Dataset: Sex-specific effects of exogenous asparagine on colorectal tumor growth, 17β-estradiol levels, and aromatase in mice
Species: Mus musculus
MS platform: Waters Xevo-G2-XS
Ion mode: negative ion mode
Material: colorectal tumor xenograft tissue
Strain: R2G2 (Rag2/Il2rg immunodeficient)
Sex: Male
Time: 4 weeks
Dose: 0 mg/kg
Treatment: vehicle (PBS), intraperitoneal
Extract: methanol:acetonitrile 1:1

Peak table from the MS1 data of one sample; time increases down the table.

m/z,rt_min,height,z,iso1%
79.956,4.68,7.5e3,-,-
106.979,4.69,1.8e3,-,-
936.600,4.69,1.5e3,1,81
999.108,4.69,5.8e3,-,-
1061.616,4.69,1.3e3,2,71
255.232,4.72,9.5e2,1,26
326.108,4.78,1.4e3,-,-
255.229,4.78,1.3e3,-,-
215.127,4.79,1.8e3,1,20
271.000,4.80,2.0e3,-,-
411.982,4.81,1.5e3,-,-
308.097,4.82,4.2e3,1,16
248.971,4.82,3.4e3,-,-
304.069,4.82,2.9e3,1,14
255.232,4.82,1.4e3,-,-
286.976,4.83,3.3e3,-,-
163.038,4.83,9.3e2,-,-
485.238,4.83,1.3e3,-,-
281.247,4.83,9.3e2,-,-
105.017,4.84,2.2e3,-,-
199.036,4.85,1.4e3,-,-
202.031,4.85,1.2e3,-,-
179.054,4.86,2.2e3,-,-
148.042,4.86,9.7e2,-,-
181.068,4.86,2.6e3,1,11
331.234,4.86,1.4e3,-,-
345.250,4.87,2.3e3,1,21
219.098,4.87,1.6e3,-,-
134.046,4.87,1.3e3,-,-
218.020,4.87,1.8e3,-,-
278.043,4.88,1.2e3,1,30
128.958,4.89,1.7e3,-,-
198.015,4.89,2.3e3,-,-
267.074,4.89,1.3e3,-,-
561.927,4.90,1.2e3,-,-
556.059,4.90,9.5e2,-,-
491.947,4.90,1.4e3,-,-
507.959,4.90,1.2e3,-,-
505.963,4.91,3.5e3,-,-
417.937,4.91,2.1e3,-,-
870.744,4.91,1.6e3,-,-
966.721,4.91,1.6e3,1,30
618.841,4.91,1.2e3,-,-
716.814,4.91,1.0e3,-,-
839.822,4.91,9.9e2,-,-
463.956,4.91,9.6e2,-,-
686.809,4.91,7.1e3,1,18
408.910,4.91,6.6e3,-,-
588.832,4.91,5.6e3,-,-
310.932,4.91,4.5e3,-,-
842.827,4.91,3.7e3,1,27
730.834,4.91,2.9e3,-,-
604.866,4.91,2.7e3,-,-
492.867,4.91,2.4e3,-,-
508.885,4.91,2.3e3,-,-
310.008,4.91,2.0e3,-,-
603.940,4.91,2.0e3,-,-
701.917,4.91,1.7e3,1,28
940.801,4.91,1.6e3,1,38
1080.712,4.91,1.3e3,1,31
926.789,4.91,1.2e3,1,39
741.852,4.91,1.2e3,-,-
799.895,4.91,1.2e3,1,29
650.873,4.91,1.1e3,-,-
605.938,4.91,1.0e3,-,-
690.806,4.91,9.8e2,-,-
552.892,4.91,9.8e2,-,-
649.883,4.91,9.5e2,-,-
744.851,4.92,6.4e3,1,26
240.950,4.92,6.2e3,1,7
784.787,4.92,5.2e3,1,23
407.985,4.92,5.2e3,-,-
632.860,4.92,5.1e3,1,21
534.883,4.92,4.8e3,1,14
980.740,4.92,2.3e3,1,29
868.746,4.92,2.1e3,-,-
394.893,4.92,1.9e3,-,-
940.808,4.92,1.8e3,-,-
828.811,4.92,1.8e3,1,35
393.970,4.92,1.4e3,-,-
409.985,4.92,1.4e3,-,-
788.778,4.92,1.3e3,1,22
454.917,4.92,1.3e3,-,-
296.917,4.92,1.1e3,-,-
613.889,4.92,1.1e3,-,-
882.765,4.92,3.7e3,1,29
221.983,4.92,3.5e3,-,-
590.831,4.92,3.0e3,-,-
604.861,4.92,2.8e3,-,-
324.912,4.92,2.7e3,-,-
770.769,4.92,2.5e3,1,20
574.815,4.92,2.2e3,1,14
422.888,4.92,2.2e3,1,11
732.833,4.92,1.6e3,1,24
515.913,4.92,1.6e3,1,18
144.972,4.92,1.2e3,-,-
1078.717,4.92,1.1e3,-,-
658.778,4.92,1.1e3,-,-
711.869,4.92,9.2e2,-,-
756.757,4.92,9.2e2,-,-
748.852,4.92,9.0e2,-,-
506.887,4.93,5.7e3,-,-
672.796,4.93,3.2e3,1,16
410.908,4.93,2.1e3,-,-
606.861,4.93,1.4e3,-,-
886.757,4.93,1.1e3,-,-
226.934,4.93,1.0e3,-,-
520.867,4.93,9.9e2,-,-
494.868,4.93,9.4e2,-,-
392.878,4.95,2.2e3,-,-
490.855,4.95,1.8e3,-,-
294.900,4.95,1.4e3,-,-
331.233,5.00,1.4e3,1,24
331.237,5.01,1.5e3,1,22
134.045,5.01,1.4e3,-,-
281.247,5.03,1.0e3,1,26
255.229,5.03,1.1e3,-,-
216.999,5.06,1.9e3,-,-
255.232,5.07,1.2e3,1,27
173.055,5.10,5.4e3,1,9
217.002,5.10,2.0e3,-,-
248.971,5.11,3.4e3,-,-
236.861,5.13,1.0e3,-,-
216.999,5.16,2.1e3,-,-
236.858,5.16,1.7e3,-,-
615.343,5.17,1.6e3,1,34
255.229,5.17,1.2e3,-,-
182.055,5.17,1.2e3,-,-
341.988,5.20,1.2e3,-,-
201.111,5.22,1.5e3,-,-
228.170,5.22,1.4e3,-,-
165.039,5.24,6.2e3,1,8
201.023,5.27,1.1e3,-,-
159.075,5.33,1.1e3,-,-
382.958,5.38,1.2e3,-,-
628.963,5.38,2.8e3,1,23
181.007,5.38,2.0e3,-,-
307.026,5.38,1.6e3,-,-
567.003,5.38,1.5e3,-,-
480.989,5.38,1.4e3,-,-
884.948,5.38,1.0e3,1,53
712.964,5.38,9.8e2,-,-
320.996,5.38,9.2e2,-,-
358.994,5.39,6.5e3,1,8
413.002,5.39,4.9e3,1,11
724.981,5.39,4.7e3,1,19
330.999,5.39,4.5e3,1,12
440.996,5.39,4.3e3,1,12
523.000,5.39,3.7e3,1,14
605.002,5.39,2.6e3,-,-
248.994,5.39,2.5e3,-,-
806.983,5.39,2.5e3,1,28
710.962,5.39,2.3e3,-,-
687.004,5.39,1.7e3,1,20
764.972,5.39,1.6e3,-,-
792.968,5.39,1.4e3,-,-
649.007,5.39,1.2e3,-,-
586.960,5.39,1.2e3,-,-
830.944,5.39,1.2e3,-,-
750.973,5.39,1.0e3,-,-
702.974,5.39,9.4e2,2,47
620.970,5.39,9.2e2,-,-
642.979,5.39,7.1e3,1,21
619.019,5.39,6.2e3,1,24
715.037,5.39,6.0e3,1,21
821.002,5.39,4.2e3,1,27
495.004,5.39,4.1e3,1,20
696.989,5.39,3.9e3,1,31
797.043,5.39,2.2e3,1,33
903.004,5.39,2.2e3,1,29
682.970,5.39,2.0e3,1,29
672.967,5.39,1.9e3,-,-
748.941,5.39,1.5e3,1,37
912.947,5.39,1.4e3,1,29
888.983,5.39,1.4e3,1,33
783.022,5.39,1.4e3,-,-
754.971,5.39,1.4e3,-,-
668.967,5.39,1.4e3,-,-
627.973,5.39,1.2e3,-,-
720.945,5.39,1.1e3,-,-
763.953,5.39,1.1e3,-,-
620.963,5.39,1.1e3,-,-
985.011,5.39,1.0e3,-,-
639.953,5.39,9.1e2,-,-
560.976,5.40,7.8e3,1,17
276.992,5.40,7.2e3,1,8
614.985,5.40,5.2e3,1,22
696.982,5.40,3.8e3,1,32
701.020,5.40,3.5e3,1,21
600.969,5.40,2.7e3,1,18
762.960,5.40,2.4e3,-,-
778.988,5.40,2.4e3,1,35
844.963,5.40,2.1e3,1,36
926.967,5.40,2.0e3,1,35
402.996,5.40,1.7e3,-,-
1008.968,5.40,1.3e3,-,-
860.990,5.40,1.2e3,-,-
802.952,5.40,1.1e3,1,73
740.956,5.40,9.9e2,1,64
725.981,5.40,9.9e2,-,-
868.925,5.40,9.8e2,1,61
846.976,5.40,9.6e2,-,-
994.953,5.40,9.0e2,1,41
478.973,5.40,5.9e3,1,12
396.969,5.40,5.6e3,-,-
532.981,5.40,5.3e3,1,15
450.977,5.40,4.0e3,1,13
591.021,5.40,3.5e3,1,17
314.968,5.40,3.3e3,-,-
680.956,5.40,3.2e3,1,39
598.952,5.40,2.3e3,1,36
485.000,5.40,1.5e3,-,-
721.957,5.40,9.6e2,-,-
666.939,5.41,1.5e3,1,30
128.002,5.41,1.1e3,-,-
194.985,5.41,3.5e3,-,-
112.984,5.41,3.3e3,-,-
546.960,5.41,2.9e3,1,15
464.959,5.41,2.0e3,-,-
382.953,5.41,1.8e3,-,-
398.983,5.41,1.7e3,-,-
316.982,5.41,1.3e3,-,-
368.975,5.42,3.6e3,-,-
99.004,5.42,1.3e3,-,-
638.944,5.42,1.0e3,-,-
518.964,5.43,1.9e3,1,21
584.936,5.43,9.9e2,1,28
232.964,5.44,3.1e3,-,-
300.951,5.44,9.2e2,-,-
286.970,5.45,3.1e3,-,-
204.968,5.45,3.0e3,-,-
352.943,5.45,1.8e3,-,-
434.947,5.45,1.7e3,-,-
516.948,5.45,1.6e3,1,18
354.960,5.45,1.1e3,-,-
217.002,5.45,1.1e3,-,-
556.948,5.45,9.0e2,-,-
436.962,5.45,1.3e3,-,-
272.955,5.45,1.1e3,-,-
94.979,5.49,1.1e3,-,-
162.958,5.49,9.7e2,-,-
270.939,5.49,1.3e3,-,-
170.042,5.50,5.7e3,1,8
276.005,5.50,1.2e3,-,-
199.068,5.50,1.1e3,-,-
228.931,5.50,9.0e2,-,-
294.067,5.52,9.8e2,-,-
156.026,5.53,1.8e3,-,-
327.075,5.53,1.3e3,1,13
447.118,5.53,1.0e3,-,-
241.090,5.54,6.2e3,1,9
152.041,5.54,3.2e3,1,9
365.116,5.54,2.1e3,-,-
518.166,5.54,1.9e3,1,17
458.149,5.54,1.5e3,1,22
351.098,5.54,1.4e3,-,-
255.232,5.54,1.1e3,-,-
436.163,5.54,7.8e3,1,17
198.048,5.54,7.1e3,-,-
299.087,5.54,2.5e3,-,-
589.214,5.54,2.0e3,-,-
452.137,5.54,1.3e3,1,22
112.050,5.54,1.3e3,-,-
567.234,5.54,1.1e3,1,35
545.250,5.54,1.0e3,1,33
135.028,5.55,5.5e3,1,7
265.100,5.55,1.1e3,-,-
88.039,5.55,4.3e3,-,-
152.043,5.56,4.1e3,1,5
305.094,5.56,2.6e3,1,15
458.143,5.56,1.6e3,-,-
387.096,5.56,1.5e3,-,-
131.034,5.57,1.0e3,-,-
258.007,5.58,9.6e2,-,-
306.074,5.62,1.1e3,-,-
384.098,5.63,1.1e3,1,22
146.080,5.64,3.0e3,-,-
220.117,5.64,1.4e3,-,-
118.049,5.68,3.2e3,-,-
248.971,5.71,2.8e3,-,-
195.048,5.73,2.0e3,-,-
255.232,5.74,1.1e3,-,-
255.229,5.75,9.7e2,-,-
165.038,5.77,2.7e3,-,-
173.082,5.84,3.2e3,1,9
173.079,5.85,2.9e3,-,-
216.050,5.85,1.4e3,-,-
216.047,5.88,1.2e3,-,-
255.229,5.92,1.0e3,-,-
201.097,5.94,9.8e2,-,-
743.403,5.98,2.5e3,1,41
128.033,5.99,2.3e3,-,-
227.064,5.99,1.4e3,1,17
127.049,5.99,7.8e3,-,-
167.042,5.99,2.0e3,1,8
109.039,5.99,1.0e3,-,-
313.112,6.00,3.6e3,1,13
158.045,6.00,9.3e2,-,-
185.055,6.01,1.8e3,1,14
101.023,6.05,2.0e3,-,-
104.034,6.05,1.9e3,-,-
99.044,6.05,9.9e2,-,-
161.043,6.06,7.4e3,1,7
308.096,6.06,1.1e3,-,-
272.086,6.09,1.0e3,-,-
255.232,6.13,1.1e3,-,-
316.115,6.17,3.6e3,1,11
171.005,6.17,1.5e3,-,-
256.094,6.17,1.1e3,-,-
302.099,6.17,3.2e3,1,13
243.081,6.18,1.2e3,-,-
383.113,6.20,1.1e3,-,-
298.112,6.22,9.9e2,-,-
173.091,6.23,2.1e3,-,-
239.076,6.24,3.7e3,-,-
284.094,6.24,1.6e3,-,-
325.123,6.24,1.4e3,-,-
281.247,6.24,9.5e2,-,-
225.060,6.24,1.3e3,-,-
331.071,6.24,1.0e3,-,-
255.232,6.25,9.6e2,-,-
487.174,6.27,1.2e3,1,28
131.081,6.27,1.3e3,-,-
221.066,6.27,1.1e3,-,-
341.107,6.28,3.5e3,1,19
221.063,6.28,1.0e3,-,-
117.018,6.29,5.8e3,-,-
522.040,6.29,3.8e3,1,22
656.053,6.29,3.1e3,1,28
316.529,6.30,5.5e3,2,25
255.229,6.36,1.2e3,-,-
144.064,6.39,1.2e3,-,-
170.043,6.40,2.7e3,-,-
611.038,6.40,1.2e3,1,29
378.096,6.42,3.6e3,1,20
324.091,6.46,1.1e3,-,-
147.028,6.47,3.5e3,-,-
129.017,6.47,3.8e3,-,-
156.028,6.48,5.7e3,-,-
528.073,6.48,1.2e3,-,-
387.036,6.48,1.1e3,-,-
114.018,6.49,7.2e3,-,-
88.039,6.49,2.6e3,-,-
343.074,6.49,1.4e3,-,-
365.052,6.49,1.0e3,-,-
112.037,6.49,9.0e2,-,-
102.054,6.50,7.7e3,1,5
315.079,6.50,7.3e3,1,13
168.025,6.50,3.9e3,-,-
337.060,6.50,4.8e3,1,13
353.033,6.50,1.1e3,1,24
528.080,6.53,1.7e3,1,20
359.043,6.53,4.8e3,-,-
784.147,6.53,2.0e3,1,38
293.097,6.54,1.6e3,-,-
550.060,6.55,1.3e3,-,-
375.017,6.55,1.1e3,-,-
306.075,6.55,1.1e3,-,-
655.063,6.59,2.7e3,1,26
316.037,6.60,4.7e3,2,27
522.040,6.60,1.4e3,1,20
345.026,6.63,1.3e3,-,-
323.045,6.63,8.9e2,-,-
287.049,6.63,1.2e3,-,-
673.090,6.64,1.8e3,-,-
336.040,6.64,1.6e3,2,30
255.229,6.65,1.0e3,-,-
346.053,6.69,1.5e3,1,14
316.530,6.69,1.1e3,2,32
634.069,6.69,3.3e3,1,29
610.057,6.70,3.3e3,1,24
116.005,6.72,1.4e3,-,-
304.523,6.72,1.1e3,-,-
239.114,6.76,9.3e2,-,-
225.097,6.80,1.1e3,-,-
323.028,6.81,2.0e3,1,13
324.527,6.83,5.9e3,2,28
672.045,6.83,2.1e3,-,-
538.040,6.85,1.5e3,-,-
258.037,6.85,1.2e3,-,-
255.232,6.90,1.1e3,-,-
154.060,6.91,9.8e2,-,-
495.085,6.95,4.9e3,1,23
609.074,6.99,1.5e3,1,37
429.055,7.03,2.4e3,-,-
248.971,7.05,2.5e3,-,-
173.006,7.05,3.4e3,-,-
274.103,7.06,3.7e3,-,-
111.007,7.06,1.1e3,-,-
85.028,7.06,1.1e3,-,-
671.057,7.06,9.2e2,-,-
129.018,7.06,4.7e3,-,-
476.550,7.06,1.6e3,2,48
171.004,7.06,1.1e3,-,-
168.989,7.07,2.6e3,-,-
338.987,7.07,1.5e3,-,-
649.079,7.08,6.9e3,1,24
266.957,7.08,3.9e3,-,-
324.035,7.09,5.4e3,2,28
174.935,7.09,3.4e3,1,8
